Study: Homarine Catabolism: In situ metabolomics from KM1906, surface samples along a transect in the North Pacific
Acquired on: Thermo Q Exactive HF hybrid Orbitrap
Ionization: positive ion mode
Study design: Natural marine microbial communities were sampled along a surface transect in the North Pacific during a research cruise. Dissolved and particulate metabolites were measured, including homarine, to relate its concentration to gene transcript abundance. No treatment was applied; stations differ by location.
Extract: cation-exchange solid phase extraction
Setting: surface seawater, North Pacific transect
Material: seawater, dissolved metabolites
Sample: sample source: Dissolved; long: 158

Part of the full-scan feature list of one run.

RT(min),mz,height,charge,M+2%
13.28,191.988,2.3e4,-,-
13.28,105.070,1.6e4,-,-
13.28,314.147,1.6e4,-,-
13.30,140.126,1.8e4,-,-
13.30,101.080,1.7e4,-,-
13.33,398.913,2.6e4,-,-
13.35,333.056,1.5e4,-,-
13.35,123.081,1.5e4,-,-
13.36,60.058,3.9e4,-,-
13.36,141.074,1.9e4,-,-
13.36,260.980,1.6e4,-,-
13.36,198.965,1.5e4,-,-
13.38,222.965,3.7e4,-,-
13.38,187.083,1.7e4,-,-
13.38,230.175,1.5e4,-,-
13.39,420.332,1.9e4,-,-
13.41,375.938,1.7e4,-,-
13.41,421.873,1.7e4,-,-
13.42,404.859,1.6e4,-,-
13.44,88.022,1.5e4,-,-
13.46,244.947,1.9e4,-,-
13.46,212.212,1.7e4,-,-
13.47,287.992,1.6e4,-,-
13.52,416.862,1.5e4,-,-
13.53,181.011,2.1e4,-,-
13.53,218.009,2.0e4,-,-
13.55,382.877,6.2e4,-,-
13.55,399.891,5.8e4,-,-
13.55,502.881,1.8e4,-,-
13.57,475.894,2.8e4,-,-
13.57,362.929,1.7e4,-,-
13.57,363.003,1.5e4,-,-
13.57,139.076,1.5e4,-,-
13.58,200.983,5.2e4,-,-
13.58,416.374,1.6e4,-,-
13.60,383.877,2.0e4,-,-
13.61,151.097,1.6e4,-,-
13.61,353.936,1.6e4,-,-
13.61,358.202,1.5e4,-,-
13.63,202.934,2.2e4,-,-
13.63,344.892,1.9e4,-,-
13.63,156.077,1.8e4,-,-
13.66,96.056,6.5e4,-,-
13.66,164.930,3.5e4,-,-
13.66,144.081,2.7e4,-,-
13.66,107.061,2.1e4,-,-
13.66,93.045,2.0e4,-,-
13.66,101.080,1.8e4,-,-
13.67,85.052,4.8e4,-,-
13.67,60.058,4.1e4,-,-
13.67,69.045,3.7e4,-,-
13.67,120.056,3.5e4,-,-
13.67,77.039,3.5e4,-,-
13.67,123.056,3.2e4,-,-
13.67,137.057,3.0e4,-,-
13.67,128.107,1.9e4,-,-
13.67,191.128,1.6e4,-,-
13.69,159.022,2.1e4,-,-
13.69,108.045,2.0e4,-,-
13.69,139.050,1.6e4,-,-
13.71,142.948,5.0e4,-,-
13.71,304.900,3.0e4,-,-
13.71,457.880,2.6e4,-,-
13.71,321.914,2.2e4,-,-
13.71,106.066,1.9e4,-,-
13.71,120.081,1.5e4,-,-
13.71,185.117,1.5e4,-,-
13.72,120.973,3.0e4,-,-
13.72,360.181,1.7e4,-,-
13.72,212.165,1.7e4,-,-
13.72,323.910,1.7e4,-,-
13.72,340.349,1.6e4,-,-
13.72,124.042,1.6e4,-,-
13.72,333.056,1.5e4,-,-
13.72,213.078,1.5e4,-,-
13.72,179.064,1.5e4,-,-
13.74,220.926,4.9e4,-,-
13.74,397.916,4.1e4,-,-
13.74,395.920,3.5e4,-,-
13.74,242.907,1.8e4,-,-
13.74,314.887,1.7e4,-,-
13.74,462.147,1.6e4,-,-
13.75,422.870,4.6e4,-,-
13.75,151.097,1.9e4,-,-
13.75,582.839,1.8e4,-,-
13.75,261.144,1.7e4,-,-
13.77,113.046,1.5e4,-,-
13.78,228.105,1.5e4,-,-
13.80,136.950,3.5e4,-,-
13.80,73.040,1.6e4,-,-
13.80,88.088,1.6e4,-,-
13.80,303.904,1.5e4,-,-
13.80,169.086,1.5e4,-,-
13.81,66.035,1.5e4,-,-
13.83,334.090,2.4e4,-,-
13.83,482.837,2.1e4,-,-
13.83,70.041,2.0e4,-,-
13.83,416.374,1.8e4,-,-
13.85,329.280,1.6e4,-,-
13.88,256.166,1.6e4,-,-
13.88,71.050,1.6e4,-,-
13.88,246.005,1.5e4,-,-
13.89,364.935,2.3e4,-,-
13.89,298.902,1.5e4,-,-
13.91,309.973,4.2e4,-,-
13.91,262.939,3.0e4,-,-
13.92,329.018,1.8e4,-,-
13.94,308.939,4.8e4,-,-
13.94,542.915,4.3e4,-,-
13.94,286.957,4.1e4,-,-
13.94,270.041,4.0e4,-,-
13.94,321.967,3.9e4,-,-
13.94,420.930,2.1e4,-,-
13.94,444.003,1.8e4,-,-
13.94,323.001,1.7e4,-,-
13.94,461.030,1.5e4,-,-
13.94,348.050,1.5e4,-,-
13.96,318.939,4.2e4,-,-
13.96,387.939,3.0e4,-,-
13.96,456.884,2.6e4,-,-
13.96,313.984,2.4e4,-,-
13.96,642.874,2.2e4,-,-
13.96,284.921,1.8e4,-,-
13.96,248.961,1.7e4,-,-
13.96,284.295,1.6e4,-,-
13.96,295.973,1.6e4,-,-
13.96,191.128,1.5e4,-,-
13.96,194.988,1.5e4,-,-
13.97,364.028,5.4e4,-,-
13.97,524.905,4.3e4,-,-
13.97,465.985,3.1e4,-,-
13.97,448.959,2.9e4,-,-
13.97,362.994,2.5e4,-,-
13.97,141.047,1.9e4,-,-
13.97,414.930,1.8e4,-,-
13.97,99.067,1.7e4,-,-
13.97,101.080,1.5e4,-,-
13.99,227.271,1.6e4,-,-
14.00,602.882,3.0e4,-,-
14.00,139.988,1.6e4,-,-
14.02,247.968,3.0e4,-,-
14.02,373.950,2.1e4,-,-
14.02,442.913,1.5e4,-,-
14.02,468.942,1.5e4,-,-
14.05,77.039,3.9e4,-,-
14.05,357.099,1.9e4,-,-
14.05,116.082,1.6e4,-,-
14.08,578.868,1.6e4,-,-
14.10,244.933,2.0e4,-,-
14.10,279.903,1.9e4,-,-
14.10,362.929,1.8e4,-,-
14.10,175.054,1.5e4,-,-
14.11,393.958,1.8e4,-,-
14.11,124.041,1.7e4,-,-
14.13,344.893,1.9e4,-,-
14.14,600.850,1.7e4,-,-
14.14,170.154,1.6e4,-,-
14.14,416.374,1.5e4,-,-
14.16,390.965,2.9e4,-,-
14.19,143.011,1.6e4,-,-
14.19,270.885,1.6e4,-,-
14.21,156.949,6.3e4,-,-
14.21,133.134,1.8e4,-,-
14.21,124.041,1.7e4,-,-
14.22,134.967,7.3e4,-,-
14.22,232.985,2.4e4,-,-
14.22,196.941,2.0e4,-,-
14.22,238.889,1.9e4,-,-
14.22,338.886,1.8e4,-,-
14.22,356.280,1.8e4,-,-
14.22,166.917,1.8e4,-,-
14.22,231.951,1.7e4,-,-
14.24,369.135,1.9e4,-,-
14.24,576.833,1.7e4,-,-
14.25,240.957,5.1e4,-,-
14.25,378.906,3.7e4,-,-
14.25,520.838,2.0e4,-,-
14.25,115.051,1.7e4,-,-
14.25,289.925,1.5e4,-,-
14.27,204.913,5.6e4,-,-
14.27,276.898,2.5e4,-,-
14.27,442.860,1.8e4,-,-
14.27,144.081,1.6e4,-,-
14.27,458.835,1.5e4,-,-
14.28,498.856,5.0e4,-,-
14.28,239.923,4.3e4,-,-
14.28,420.878,4.1e4,-,-
14.28,180.895,3.6e4,-,-
14.28,224.979,2.8e4,-,-
14.28,342.901,2.5e4,-,-
14.28,106.066,1.6e4,-,-
14.28,223.945,1.5e4,-,-
14.28,109.065,1.5e4,-,-
14.30,184.949,4.6e4,-,-
14.30,306.852,2.9e4,-,-
14.30,618.804,2.5e4,-,-
14.30,205.947,1.5e4,-,-
14.32,300.928,3.3e4,-,-
14.32,244.024,2.8e4,-,-
14.32,261.943,2.2e4,-,-
